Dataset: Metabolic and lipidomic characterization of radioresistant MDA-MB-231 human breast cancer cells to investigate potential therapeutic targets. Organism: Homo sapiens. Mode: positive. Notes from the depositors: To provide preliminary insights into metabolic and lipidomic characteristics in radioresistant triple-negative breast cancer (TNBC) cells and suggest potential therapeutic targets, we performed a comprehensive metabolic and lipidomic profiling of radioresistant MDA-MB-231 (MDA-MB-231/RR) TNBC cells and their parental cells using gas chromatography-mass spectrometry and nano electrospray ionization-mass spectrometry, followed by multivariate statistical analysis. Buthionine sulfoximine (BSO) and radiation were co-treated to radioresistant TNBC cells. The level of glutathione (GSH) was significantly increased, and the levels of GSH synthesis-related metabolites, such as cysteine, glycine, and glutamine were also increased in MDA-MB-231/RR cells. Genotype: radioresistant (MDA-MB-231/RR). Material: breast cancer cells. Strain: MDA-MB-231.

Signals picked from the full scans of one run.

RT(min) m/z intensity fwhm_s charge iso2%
0.19 800.9 8.8e4 18 - -
0.19 759.0 4.3e4 4 - -
0.20 787.7 9.4e4 5 - -
0.20 761.5 6.6e4 3 - -
0.20 1009.2 5.2e4 4 - -
0.20 985.5 4.3e4 3 - -
0.20 1013.3 7.8e4 7 - -
0.20 800.6 6.7e4 3 - -
0.20 762.0 4.9e4 1 - -
0.20 507.6 6.1e4 6 - -
0.21 802.4 8.9e4 6 - -
0.21 803.9 6.6e4 5 - -
0.21 818.2 4.9e4 8 - -
0.22 818.8 7.5e4 18 - -
0.22 585.4 4.5e4 3 - -
0.22 818.8 6.5e4 2 - -
0.22 1009.3 5.3e4 14 - -
0.22 720.3 4.5e4 4 - -
0.22 784.6 4.4e4 7 - -
0.22 532.1 4.2e4 3 - -
0.23 803.9 7.9e4 12 1 -
0.23 800.8 7.6e4 1 - -
0.23 802.6 1.0e5 8 1 -
0.23 1012.0 1.0e5 1 - -
0.23 760.6 1.3e5 3 1 -
0.24 802.0 7.4e4 3 - -
0.24 789.0 5.9e4 7 - -
0.24 1009.2 5.3e4 5 1 -
0.24 819.9 5.6e4 14 - -
0.24 761.2 5.1e4 1 - -
0.24 594.8 4.4e4 15 - -
0.24 746.5 4.2e4 3 - -
0.25 585.1 5.7e4 11 1 -
0.25 507.6 6.1e4 6 - -
0.25 803.0 1.2e5 22 - -
0.25 1010.5 7.1e4 6 - -
0.25 732.6 5.9e4 1 - -
0.26 563.2 4.5e4 7 - -
0.26 787.9 9.2e4 3 - -
0.26 1011.4 1.8e5 10 - -
0.26 732.5 6.7e4 12 - -
0.27 787.9 1.0e5 12 - -
0.27 1013.3 7.9e4 7 - -
0.27 818.6 6.7e4 5 - -
0.28 788.1 8.6e4 2 - -
0.28 786.6 1.6e5 2 - -
0.28 802.2 7.9e4 5 - -
0.28 800.7 7.4e4 1 - -
0.28 1013.5 7.1e4 3 1 -
0.29 758.4 4.4e4 3 - -
0.29 759.6 4.9e4 7 - -
0.29 761.4 6.8e4 7 - -
0.30 578.6 5.1e4 7 - -
0.30 593.0 4.6e4 4 - -
0.30 733.5 4.6e4 1 - -
0.31 1012.3 1.3e5 9 - -
0.31 720.4 4.9e4 7 - -
0.31 1010.7 7.9e4 1 - -
0.31 802.6 1.0e5 2 - -
0.31 1010.1 4.7e4 3 - -
0.32 760.5 1.2e5 8 - -
0.32 820.2 4.8e4 10 - -
0.32 788.1 9.5e4 13 - -
0.32 758.4 4.4e4 1 - -
0.32 802.4 9.8e4 11 - -
0.33 508.5 4.5e4 1 - -
0.33 761.5 7.0e4 7 - -
0.33 800.5 7.7e4 5 1 -
0.33 759.8 4.8e4 7 - -
0.33 578.6 4.8e4 7 - -
0.33 786.0 5.9e4 1 - -
0.33 819.7 5.0e4 5 - -
0.33 1011.5 1.8e5 4 - -
0.33 819.3 8.2e4 11 - -
0.34 507.8 4.5e4 3 - -
0.34 563.2 4.3e4 4 1 -
0.34 786.5 1.3e5 6 - -
0.34 1012.6 1.0e5 2 - -
0.34 1010.6 9.7e4 2 - -
0.34 594.8 4.2e4 8 - -
0.35 1012.1 1.3e5 3 - -
0.35 804.2 7.3e4 7 1 -
0.35 732.6 6.3e4 6 - -
0.35 819.0 7.3e4 9 - -
0.35 720.3 4.3e4 2 - -
0.36 800.9 8.5e4 11 - -
0.36 720.5 4.5e4 8 - -
0.36 761.7 6.5e4 2 - -
0.36 786.8 1.5e5 8 - -
0.36 1009.3 5.4e4 13 - -
0.37 895.6 5.1e4 9 - -
0.37 759.1 4.7e4 3 - -
0.37 787.5 9.9e4 3 - -
0.38 802.7 8.8e4 3 - -
0.38 585.2 6.3e4 8 - -
0.38 1011.1 1.5e5 4 - -
0.38 789.0 7.4e4 5 - -
0.38 758.4 4.5e4 4 - -
0.38 760.5 1.4e5 20 - -
0.38 507.6 6.5e4 8 - -
0.38 803.9 6.9e4 3 - -
0.39 1014.1 4.5e4 19 - -
0.39 820.3 4.4e4 3 - -
0.39 788.6 8.0e4 6 - -
0.39 785.5 4.6e4 10 - -
0.39 801.4 4.9e4 1 - -
0.40 732.6 6.9e4 2 1 -
0.40 1010.6 6.9e4 1 - -
0.41 803.0 1.1e5 18 - -
0.41 785.8 6.6e4 4 - -
0.41 817.2 4.4e4 5 - -
0.41 1012.0 1.2e5 3 1 -
0.41 759.9 4.3e4 2 - -
0.41 733.5 4.3e4 7 - -
0.41 760.7 1.1e5 1 - -
0.42 786.8 1.6e5 12 - -
0.42 585.1 5.5e4 3 - -
0.42 801.3 9.2e4 10 - -
0.42 788.6 6.7e4 2 - -
0.42 804.3 6.2e4 4 - -
0.42 507.6 5.9e4 4 - -
0.42 563.2 5.5e4 7 1 -
0.43 1012.1 1.0e5 1 - -
0.43 788.1 9.1e4 2 - -
0.43 1010.4 6.7e4 2 - -
0.43 594.7 4.3e4 9 - -
0.43 720.3 4.2e4 5 - -
0.44 758.6 5.1e4 7 - -
0.44 1011.3 1.7e5 9 - -
0.44 786.1 6.9e4 2 - -
0.44 506.6 1.3e5 4 - -
0.44 800.6 7.5e4 7 - -
0.45 732.5 6.7e4 5 - -
0.45 1013.3 8.9e4 10 - -
0.46 761.6 7.1e4 10 - -
0.46 820.3 4.7e4 2 - -
0.46 800.8 7.5e4 1 - -
0.46 585.2 7.0e4 2 - -
0.47 786.5 1.2e5 3 - -
0.47 1168.6 4.5e4 1 - -
0.47 563.2 4.3e4 7 - -
0.47 787.6 1.2e5 12 - -
0.47 720.4 5.7e4 7 1 -
0.48 819.1 8.8e4 9 - -
0.48 803.2 1.2e5 9 - -
0.48 760.7 1.1e5 1 - -
0.48 788.0 9.4e4 15 1 -
0.49 803.9 6.5e4 4 1 -
0.49 800.9 7.5e4 2 - -
0.49 732.5 6.7e4 4 - -
0.49 1011.5 1.6e5 4 - -
0.49 608.8 4.4e4 3 - -
0.50 789.0 6.0e4 7 - -
0.50 506.6 1.4e5 5 - -
0.50 578.6 4.3e4 12 - -
0.50 585.1 6.0e4 3 - -
0.50 786.5 1.2e5 0 - -
0.50 761.2 5.6e4 1 - -
0.50 758.7 5.3e4 13 - -
0.51 585.0 5.6e4 2 - -
0.51 594.8 5.0e4 5 - -
0.51 803.5 8.5e4 3 - -
0.51 1011.1 1.7e5 7 1 -
0.52 819.5 6.4e4 3 - -
0.52 1009.5 4.5e4 11 - -
0.53 507.6 6.6e4 7 - -
0.53 610.9 4.4e4 10 - -
0.53 804.2 6.4e4 3 1 -
0.54 818.9 7.7e4 5 - -
0.54 786.5 1.5e5 4 - -
0.54 1009.2 4.8e4 7 - -
0.55 732.5 6.8e4 4 - -
0.55 1010.5 7.0e4 3 - -
0.55 818.3 5.1e4 7 - -
0.55 578.8 4.3e4 8 - -
0.55 761.2 7.1e4 3 - -
0.55 758.5 5.4e4 7 - -
0.55 895.3 4.5e4 4 - -
0.55 800.1 4.3e4 7 - -
0.55 785.6 4.9e4 7 - -
0.56 800.4 6.5e4 7 - -
0.56 819.5 6.2e4 3 - -
0.56 1012.6 1.1e5 1 - -
0.56 800.8 8.5e4 21 - -
0.56 585.1 5.9e4 7 - -
0.56 785.8 5.4e4 6 - -
0.56 788.3 8.1e4 6 1 -
0.56 507.6 5.4e4 2 - -
0.56 1012.4 1.2e5 9 - -
0.56 803.7 6.0e4 1 - -
0.57 594.9 4.4e4 13 - -
0.57 1011.4 1.9e5 4 - -
0.57 789.5 4.5e4 8 - -
0.57 802.7 1.1e5 10 - -
0.58 801.3 8.1e4 12 - -
0.58 760.8 1.0e5 1 1 -
0.58 608.9 4.3e4 12 - -
0.58 507.6 6.7e4 5 - -
0.59 803.1 1.2e5 6 - -
0.59 1012.3 1.4e5 9 - -
